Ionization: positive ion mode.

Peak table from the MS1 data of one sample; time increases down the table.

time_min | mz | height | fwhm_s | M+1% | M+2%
17.68 | 756.646 | 5.8e1 | 7 | - | -
17.69 | 650.648 | 1.2e2 | 5 | - | -
17.69 | 451.398 | 1.1e2 | 11 | - | -
17.69 | 584.492 | 1.1e2 | 4 | - | -
17.69 | 452.406 | 1.1e2 | 5 | - | -
17.69 | 623.626 | 8.8e1 | 4 | - | -
17.69 | 624.647 | 8.5e1 | 4 | - | -
17.69 | 397.348 | 7.8e1 | 7 | - | -
17.69 | 502.426 | 7.5e1 | 11 | - | -
17.69 | 740.639 | 7.0e1 | 12 | - | -
17.69 | 760.591 | 6.2e1 | 8 | - | -
17.69 | 704.706 | 4.6e1 | 6 | - | -
17.69 | 736.609 | 3.9e1 | 4 | - | -
17.70 | 532.472 | 1.2e2 | 7 | - | -
17.70 | 702.559 | 1.2e2 | 10 | - | -
17.70 | 656.575 | 1.1e2 | 7 | - | -
17.70 | 670.592 | 1.0e2 | 3 | - | -
17.70 | 464.416 | 9.1e1 | 10 | - | -
17.70 | 654.574 | 8.3e1 | 4 | - | -
17.70 | 595.493 | 7.6e1 | 4 | - | -
17.70 | 745.605 | 6.8e1 | 6 | - | -
17.70 | 761.221 | 3.6e1 | 6 | - | -
17.71 | 554.555 | 1.1e2 | 5 | - | -
17.71 | 525.511 | 1.1e2 | 8 | - | -
17.71 | 577.535 | 1.1e2 | 4 | - | -
17.71 | 587.510 | 1.1e2 | 16 | - | -
17.71 | 558.485 | 1.1e2 | 9 | - | -
17.71 | 559.485 | 1.0e2 | 3 | - | -
17.71 | 439.394 | 8.5e1 | 8 | - | -
17.71 | 391.294 | 7.1e1 | 11 | - | -
17.71 | 435.373 | 7.0e1 | 5 | - | -
17.71 | 644.498 | 5.3e1 | 3 | - | -
17.71 | 692.713 | 5.2e1 | 8 | - | -
17.71 | 426.383 | 4.6e1 | 6 | - | -
17.71 | 816.642 | 4.6e1 | 7 | - | -
17.71 | 679.692 | 4.5e1 | 5 | - | -
17.72 | 527.441 | 1.2e2 | 5 | - | -
17.72 | 561.507 | 1.1e2 | 10 | - | -
17.72 | 523.491 | 1.1e2 | 18 | - | -
17.72 | 515.427 | 1.1e2 | 9 | - | -
17.72 | 540.548 | 1.0e2 | 21 | - | -
17.72 | 526.529 | 9.9e1 | 6 | - | -
17.72 | 716.590 | 9.7e1 | 4 | - | -
17.72 | 504.444 | 9.1e1 | 4 | - | -
17.72 | 408.362 | 8.4e1 | 7 | - | -
17.72 | 715.605 | 7.7e1 | 3 | - | -
17.72 | 456.438 | 4.6e1 | 5 | - | -
17.72 | 383.337 | 4.2e1 | 7 | - | -
17.72 | 477.414 | 1.2e2 | 51 | - | -
17.72 | 495.458 | 1.0e2 | 8 | - | -
17.72 | 481.440 | 1.0e2 | 6 | - | -
17.72 | 447.357 | 9.8e1 | 8 | - | -
17.72 | 659.533 | 9.6e1 | 9 | - | -
17.72 | 423.354 | 9.5e1 | 10 | - | -
17.72 | 641.546 | 9.1e1 | 9 | - | -
17.72 | 610.624 | 9.1e1 | 4 | - | -
17.72 | 568.582 | 8.9e1 | 7 | - | -
17.72 | 476.412 | 8.6e1 | 23 | - | -
17.72 | 639.547 | 8.1e1 | 3 | - | -
17.72 | 655.563 | 7.9e1 | 6 | - | -
17.72 | 732.611 | 7.2e1 | 5 | - | -
17.72 | 638.660 | 6.9e1 | 5 | - | -
17.72 | 420.348 | 6.3e1 | 7 | - | -
17.72 | 486.398 | 6.1e1 | 5 | - | -
17.72 | 667.557 | 5.5e1 | 3 | - | -
17.72 | 702.688 | 5.4e1 | 8 | - | -
17.72 | 555.571 | 4.6e1 | 8 | - | -
17.73 | 584.500 | 1.2e2 | 5 | - | -
17.73 | 660.639 | 1.1e2 | 9 | - | -
17.73 | 565.542 | 1.1e2 | 13 | - | -
17.73 | 569.479 | 1.0e2 | 12 | - | -
17.73 | 616.582 | 1.0e2 | 4 | - | -
17.73 | 379.309 | 8.2e1 | 7 | - | -
17.73 | 433.349 | 7.7e1 | 8 | - | -
17.73 | 624.534 | 5.7e1 | 5 | - | -
17.73 | 336.305 | 5.1e1 | 6 | - | -
17.73 | 761.593 | 4.6e1 | 4 | - | -
17.73 | 663.672 | 4.4e1 | 6 | - | -
17.74 | 537.506 | 1.2e2 | 5 | - | -
17.74 | 480.439 | 1.1e2 | 11 | - | -
17.74 | 596.607 | 1.0e2 | 7 | - | -
17.74 | 490.428 | 8.0e1 | 12 | - | -
17.74 | 431.333 | 7.4e1 | 20 | - | -
17.74 | 713.605 | 7.3e1 | 14 | - | -
17.74 | 536.174 | 4.7e1 | 8 | - | -
17.74 | 381.331 | 4.6e1 | 4 | - | -
17.75 | 449.383 | 1.0e2 | 32 | - | -
17.75 | 512.415 | 1.0e2 | 4 | - | -
17.75 | 714.614 | 1.0e2 | 8 | - | -
17.75 | 544.473 | 9.3e1 | 17 | - | -
17.75 | 516.442 | 8.8e1 | 10 | - | -
17.75 | 616.476 | 8.7e1 | 9 | - | -
17.75 | 415.302 | 8.6e1 | 4 | - | -
17.75 | 322.297 | 8.3e1 | 10 | - | -
17.75 | 653.560 | 8.3e1 | 4 | - | -
17.75 | 514.432 | 7.0e1 | 4 | - | -
17.75 | 706.714 | 5.5e1 | 3 | - | -
17.75 | 460.368 | 4.7e1 | 4 | - | -
17.75 | 383.332 | 4.5e1 | 4 | - | -
17.75 | 373.236 | 3.4e1 | 3 | - | -
